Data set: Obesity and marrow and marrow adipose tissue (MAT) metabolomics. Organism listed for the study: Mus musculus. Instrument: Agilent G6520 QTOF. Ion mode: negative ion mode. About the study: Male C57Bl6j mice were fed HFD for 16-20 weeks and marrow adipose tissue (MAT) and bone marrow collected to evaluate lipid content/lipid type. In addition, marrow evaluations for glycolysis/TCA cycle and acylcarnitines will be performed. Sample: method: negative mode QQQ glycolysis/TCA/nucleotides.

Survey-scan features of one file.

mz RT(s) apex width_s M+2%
337.897 1968 4.9e2 13 -
325.018 1969 1.0e3 17 -
311.903 1969 6.8e2 15 -
489.282 1969 6.0e2 15 -
335.901 1969 4.6e2 11 -
501.267 1969 4.2e2 13 -
249.114 1970 7.4e2 11 -
257.925 1970 5.0e2 9 -
325.022 1971 1.1e3 9 -
261.056 1971 6.5e2 26 -
327.015 1971 6.0e2 63 -
442.867 1972 4.6e2 6 -
470.258 1972 4.3e2 8 -
130.086 1972 4.2e2 5 -
269.244 1972 3.7e2 13 -
311.909 1973 4.9e2 15 -
461.262 1975 5.8e2 6 -
513.292 1975 3.6e2 6 -
350.863 1975 3.4e2 10 -
346.877 1976 6.6e2 27 -
257.928 1977 4.9e2 13 -
352.861 1977 4.8e2 17 -
338.896 1979 4.0e2 16 -
111.000 1979 3.7e2 11 -
281.246 1980 1.1e3 9 -
279.232 1980 7.1e2 29 -
311.166 1980 5.8e2 14 -
168.991 1980 5.2e2 14 -
274.051 1980 4.4e2 18 -
488.270 1980 3.0e2 12 -
330.921 1982 7.8e2 15 -
195.810 1982 7.5e2 107 -
209.935 1982 7.3e2 19 -
194.905 1983 8.5e2 33 -
489.279 1983 5.4e2 9 -
136.891 1986 6.6e2 30 -
199.806 1986 5.2e2 16 -
337.897 1986 3.5e2 13 -
119.031 1987 6.3e2 12 -
227.203 1987 4.1e2 7 -
335.898 1987 3.3e2 11 -
249.111 1988 8.6e2 27 -
173.956 1988 5.1e2 41 -
325.182 1989 5.2e2 10 -
174.954 1992 6.4e2 31 -
176.044 1992 6.2e2 36 -
470.254 1993 5.5e2 23 -
474.845 1993 3.4e2 12 -
265.150 1993 3.2e2 4 -
259.923 1993 3.0e2 11 -
330.981 1994 3.1e2 9 -
329.094 1997 3.6e2 10 -
330.918 1998 5.9e2 13 -
282.252 1998 3.2e2 11 -
257.931 1999 4.2e2 11 -
209.931 1999 4.0e2 11 -
289.909 2001 6.1e2 33 -
198.955 2001 4.7e2 30 -
346.875 2002 5.1e2 4 -
274.049 2002 4.1e2 12 -
396.865 2003 8.0e2 89 -
253.216 2003 4.8e2 30 -
199.803 2003 4.1e2 24 -
421.229 2005 4.9e2 9 -
227.200 2006 7.5e2 37 -
470.259 2006 4.0e2 28 -
268.901 2008 1.1e3 35 -
311.905 2009 5.6e2 6 -
311.168 2009 5.5e2 50 -
515.279 2009 4.0e2 16 -
289.906 2010 5.5e2 7 -
513.295 2011 2.9e2 10 -
164.836 2012 6.5e2 48 -
248.043 2012 5.0e2 28 -
174.956 2012 4.6e2 12 -
111.000 2013 3.4e2 8 -
209.933 2014 5.5e2 43 -
309.100 2014 3.5e2 5 -
249.111 2015 8.0e2 11 -
503.276 2015 4.9e2 36 -
274.054 2015 4.6e2 6 -
253.217 2016 5.2e2 17 -
270.899 2017 7.3e2 23 -
311.905 2017 6.8e2 7 -
290.903 2017 4.8e2 9 -
335.902 2017 3.8e2 10 -
265.145 2017 3.4e2 12 -
289.910 2018 3.9e2 7 -
444.241 2018 3.8e2 10 -
352.857 2020 5.7e2 23 -
314.906 2020 4.8e2 26 -
486.252 2021 3.9e2 13 -
119.034 2022 5.8e2 29 -
198.954 2022 5.4e2 27 -
337.895 2023 4.1e2 15 -
168.988 2025 5.7e2 32 -
339.036 2025 3.8e2 8 -
195.812 2026 7.1e2 25 -
257.928 2028 5.7e2 23 -
173.956 2029 4.4e2 22 -
249.111 2030 7.5e2 11 -
335.903 2030 3.7e2 16 -
345.093 2030 3.0e2 12 -
279.233 2031 7.8e2 18 -
259.922 2031 4.8e2 16 -
365.890 2031 4.6e2 8 -
195.809 2032 6.8e2 32 -
194.909 2032 6.3e2 17 -
111.001 2032 3.6e2 15 -
194.905 2033 5.6e2 27 -
339.032 2033 5.4e2 17 -
325.184 2033 4.9e2 49 -
171.138 2035 4.9e2 19 -
290.905 2035 4.5e2 39 -
346.876 2036 6.3e2 67 -
199.804 2036 5.1e2 25 -
249.113 2037 8.1e2 16 -
253.219 2037 6.3e2 12 -
311.171 2039 6.3e2 14 -
284.264 2040 6.8e2 6 -
327.019 2040 3.5e2 10 -
289.909 2041 5.1e2 12 -
174.957 2041 3.6e2 17 -
345.089 2042 3.9e2 14 -
470.255 2042 3.0e2 8 -
257.930 2043 4.7e2 5 -
270.897 2043 4.1e2 8 -
293.888 2043 3.9e2 16 -
311.165 2043 3.9e2 7 -
136.891 2044 5.8e2 39 -
327.012 2044 4.3e2 7 -
253.020 2045 4.3e2 7 -
337.900 2045 2.8e2 11 -
325.019 2046 1.1e3 87 -
195.811 2047 8.0e2 23 -
311.905 2047 5.9e2 33 -
227.200 2047 4.3e2 13 -
289.912 2049 5.2e2 12 -
261.056 2050 5.1e2 41 -
339.034 2050 3.9e2 5 -
241.219 2050 3.2e2 9 -
489.279 2051 4.3e2 51 -
153.869 2051 3.3e2 7 -
470.256 2052 6.4e2 9 -
116.071 2054 6.3e2 82 -
430.971 2054 3.3e2 7 -
209.932 2055 4.9e2 15 -
352.857 2057 4.4e2 42 -
396.862 2058 6.3e2 15 -
119.034 2059 6.5e2 33 -
330.919 2060 6.3e2 28 -
294.887 2060 5.2e2 17 -
329.091 2060 3.4e2 19 -
198.955 2062 6.2e2 10 -
249.111 2063 8.3e2 38 -
293.890 2063 4.4e2 16 -
171.136 2065 4.3e2 6 -
345.088 2065 4.2e2 17 -
461.269 2066 6.2e2 76 -
194.905 2067 7.4e2 33 -
311.169 2068 6.9e2 20 -
257.930 2068 5.4e2 24 -
279.231 2070 5.3e2 16 -
176.046 2070 4.4e2 27 -
274.050 2070 4.3e2 18 -
293.175 2070 3.9e2 9 -
173.957 2070 3.8e2 16 -
208.070 2070 3.4e2 15 -
339.034 2071 4.9e2 29 -
503.274 2071 4.5e2 12 -
253.214 2071 3.7e2 9 -
289.910 2072 4.9e2 13 -
195.810 2073 7.1e2 32 -
174.956 2073 4.0e2 16 -
198.956 2073 3.1e2 6 -
488.280 2074 4.3e2 13 -
248.043 2074 3.9e2 21 -
337.897 2075 5.4e2 7 -
199.803 2075 5.2e2 30 -
365.889 2075 3.7e2 10 -
348.872 2075 3.1e2 6 -
209.935 2077 3.8e2 11 -
470.257 2078 4.8e2 14 -
270.899 2079 6.3e2 15 -
489.273 2079 4.7e2 22 -
327.014 2082 4.0e2 9 -
293.891 2083 4.1e2 4 -
257.927 2083 4.0e2 7 -
168.988 2084 6.1e2 52 -
461.275 2084 5.3e2 6 -
503.275 2084 5.0e2 6 -
486.248 2085 2.8e2 8 -
330.917 2086 6.4e2 9 -
289.906 2086 5.7e2 11 -
241.215 2086 4.5e2 8 -
279.235 2086 4.2e2 4 -
327.019 2087 4.8e2 35 -
311.906 2087 4.0e2 9 -
365.889 2088 3.3e2 6 -
345.087 2089 6.0e2 11 -
314.910 2089 4.0e2 8 -
119.035 2090 4.9e2 7 -
136.891 2090 4.1e2 16 -
274.054 2092 5.4e2 9 -
293.180 2092 4.1e2 12 -
249.110 2093 8.2e2 6 -
372.134 2093 3.6e2 9 -
198.954 2096 5.8e2 22 -
293.893 2096 3.9e2 8 -
